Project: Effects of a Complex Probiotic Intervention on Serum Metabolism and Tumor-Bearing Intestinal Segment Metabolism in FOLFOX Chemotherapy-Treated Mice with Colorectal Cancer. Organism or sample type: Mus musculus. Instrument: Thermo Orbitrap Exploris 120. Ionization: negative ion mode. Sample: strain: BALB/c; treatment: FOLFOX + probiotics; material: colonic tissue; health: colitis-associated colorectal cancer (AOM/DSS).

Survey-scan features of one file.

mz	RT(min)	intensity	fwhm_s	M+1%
233.007	1.33	7.6e4	9	-
117.055	1.35	5.8e5	5	-
311.221	1.35	3.4e5	5	-
353.232	1.35	2.4e5	5	-
416.227	1.35	1.1e5	4	-
253.834	1.35	9.8e4	18	-
152.936	1.35	9.5e4	28	-
306.006	1.35	8.2e4	8	-
329.764	1.35	8.1e4	17	-
212.998	1.35	8.0e4	27	-
167.009	1.35	7.1e4	12	-
296.827	1.35	6.9e4	3	-
293.019	1.35	6.8e4	7	-
170.910	1.35	6.7e4	19	-
205.035	1.35	6.7e4	27	-
132.074	1.35	6.6e4	10	-
385.050	1.35	5.6e4	15	-
217.033	1.36	3.0e5	12	-
137.035	1.36	1.5e5	6	-
206.081	1.36	1.3e5	4	-
237.007	1.36	1.2e5	23	-
311.793	1.36	1.2e5	15	-
222.963	1.36	9.6e4	27	-
284.774	1.36	7.7e4	8	-
217.021	1.36	7.0e4	10	-
415.305	1.36	6.4e4	6	-
161.913	1.37	1.8e5	46	-
209.958	1.37	9.7e4	20	-
716.522	1.37	5.4e4	6	-
229.047	1.38	7.0e5	4	-
129.055	1.38	5.4e5	32	-
190.035	1.38	3.3e5	37	-
231.044	1.38	2.1e5	5	-
193.071	1.38	1.5e5	4	-
512.267	1.38	1.3e5	8	-
157.013	1.38	1.2e5	11	-
552.271	1.38	1.1e5	5	-
368.762	1.38	9.2e4	18	-
118.926	1.38	7.1e4	17	-
313.790	1.38	6.6e4	10	-
